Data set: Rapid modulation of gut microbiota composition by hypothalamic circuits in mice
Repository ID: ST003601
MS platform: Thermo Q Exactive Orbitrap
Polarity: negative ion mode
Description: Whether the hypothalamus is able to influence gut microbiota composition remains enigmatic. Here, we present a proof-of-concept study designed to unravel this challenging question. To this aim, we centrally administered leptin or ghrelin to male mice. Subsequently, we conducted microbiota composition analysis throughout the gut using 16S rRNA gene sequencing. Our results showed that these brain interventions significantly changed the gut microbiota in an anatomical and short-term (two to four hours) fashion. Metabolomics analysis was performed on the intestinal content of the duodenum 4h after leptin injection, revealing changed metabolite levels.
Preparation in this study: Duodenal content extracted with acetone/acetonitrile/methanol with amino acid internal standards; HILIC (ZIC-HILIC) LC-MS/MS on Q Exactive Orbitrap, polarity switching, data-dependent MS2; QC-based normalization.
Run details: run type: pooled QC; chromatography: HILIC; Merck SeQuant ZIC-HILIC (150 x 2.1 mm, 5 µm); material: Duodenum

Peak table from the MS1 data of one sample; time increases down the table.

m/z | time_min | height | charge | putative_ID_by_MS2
96.9610 | 1.34 | 7.9e5 | - |
143.0361 | 1.34 | 7.7e5 | - |
103.0411 | 1.39 | 5.1e6 | 1 |
158.0833 | 1.39 | 2.9e6 | - |
144.9246 | 1.39 | 1.4e6 | - |
145.0518 | 1.39 | 8.8e5 | - |
222.0269 | 1.45 | 2.4e7 | - |
190.0552 | 1.45 | 1.0e7 | - |
202.1092 | 1.45 | 2.8e6 | - |
451.2699 | 1.45 | 2.2e6 | - | C25H39O7-
235.0648 | 1.45 | 1.0e6 | - |
405.2645 | 1.45 | 8.2e5 | - |
112.9870 | 1.50 | 1.8e8 | 1 |
135.9722 | 1.50 | 3.9e7 | 1 |
206.0135 | 1.50 | 1.9e7 | - |
68.9958 | 1.50 | 1.0e7 | - |
453.2855 | 1.50 | 6.2e6 | 1 | cholic acid, C24H40O5 [M+HCOO]-
135.0312 | 1.50 | 5.7e6 | - |
89.0223 | 1.50 | 3.8e6 | - |
91.0291 | 1.50 | 3.1e6 | - |
124.9563 | 1.50 | 3.0e6 | - |
407.2801 | 1.50 | 1.6e6 | - |
296.9815 | 1.50 | 1.5e6 | - |
178.0519 | 1.50 | 1.5e6 | - |
321.2105 | 1.50 | 1.4e6 | - |
158.9921 | 1.50 | 1.1e6 | - |
230.9978 | 1.50 | 1.0e6 | - |
204.0671 | 1.50 | 7.2e5 | - |
385.2235 | 1.55 | 1.9e7 | - |
371.2078 | 1.55 | 1.1e7 | - |
131.0362 | 1.55 | 3.7e6 | - |
129.0207 | 1.55 | 2.0e6 | - |
147.0675 | 1.55 | 1.3e6 | - |
188.9505 | 1.55 | 1.2e6 | - |
115.0413 | 1.61 | 1.3e6 | - |
162.0241 | 1.61 | 1.2e6 | - |
736.5195 | 1.61 | 8.1e5 | - |
363.0178 | 1.61 | 7.6e5 | - |
89.0251 | 1.66 | 2.1e8 | 1 |
337.0388 | 1.66 | 8.2e6 | 1 |
253.0176 | 1.66 | 1.2e6 | - |
160.0626 | 1.66 | 1.2e6 | - |
219.0151 | 1.66 | 7.0e5 | - |
218.1040 | 1.72 | 2.5e7 | 1 |
321.0441 | 1.72 | 2.3e7 | 1 |
281.0989 | 1.72 | 4.2e6 | - |
254.0801 | 1.72 | 3.6e6 | - |
163.0260 | 1.72 | 3.2e6 | - |
333.0075 | 1.72 | 2.1e6 | - | C15H9O7S-
207.0517 | 1.72 | 2.0e6 | - |
115.0050 | 1.77 | 3.4e6 | - |
259.1297 | 1.83 | 2.6e6 | - |
192.0345 | 1.83 | 1.0e6 | - |
86.0003 | 1.83 | 8.9e5 | - |
241.1196 | 1.83 | 8.4e5 | - |
514.2836 | 1.88 | 4.6e6 | 1 |
201.0888 | 1.88 | 3.7e6 | - |
117.0207 | 1.93 | 2.8e8 | 1 |
111.0214 | 1.93 | 6.0e6 | - |
301.0152 | 1.93 | 4.0e6 | - |
482.2940 | 1.93 | 1.5e6 | 1 |
178.8814 | 1.93 | 1.5e6 | - |
478.2628 | 1.93 | 1.2e6 | 1 |
351.0908 | 1.93 | 1.1e6 | - | C17H19O6S-
193.0184 | 1.93 | 8.7e5 | - |
91.0044 | 2.04 | 7.7e7 | - |
241.0125 | 2.04 | 6.0e7 | 1 |
173.0101 | 2.04 | 4.0e7 | 1 |
219.0152 | 2.04 | 2.7e7 | 1 |
142.9998 | 2.04 | 2.0e7 | 1 |
205.0360 | 2.04 | 1.8e7 | 1 |
251.0410 | 2.04 | 1.5e7 | - |
264.0181 | 2.04 | 5.6e6 | - |
323.0621 | 2.04 | 4.3e6 | - |
129.0207 | 2.04 | 3.6e6 | - |
99.0097 | 2.04 | 3.5e6 | 1 |
208.9864 | 2.04 | 3.2e6 | - |
145.0154 | 2.04 | 3.1e6 | - |
111.0101 | 2.04 | 1.7e6 | - |
210.9837 | 2.04 | 1.2e6 | - |
68.9958 | 2.04 | 9.5e5 | - |
85.0300 | 2.04 | 9.0e5 | - |
75.0089 | 2.04 | 7.5e5 | - |
295.0672 | 2.10 | 2.0e7 | 1 |
268.0309 | 2.10 | 1.4e7 | 1 |
263.0407 | 2.10 | 1.1e7 | 1 |
319.0284 | 2.10 | 4.9e6 | 1 |
126.9542 | 2.10 | 3.1e6 | - |
116.0366 | 2.10 | 2.2e6 | - |
236.0052 | 2.10 | 2.0e6 | - |
332.9788 | 2.10 | 1.5e6 | - |
161.0466 | 2.21 | 3.5e6 | - | C6H9O5-
91.0044 | 2.27 | 7.4e7 | - |
89.0251 | 2.27 | 3.8e7 | - |
188.0032 | 2.27 | 1.0e6 | - |
778.5714 | 2.27 | 9.8e5 | 1 |
115.0050 | 2.37 | 5.4e7 | 1 |
231.0150 | 2.37 | 1.7e7 | 1 |
160.0627 | 2.37 | 7.6e6 | 1 |
161.0103 | 2.37 | 2.2e6 | 1 |
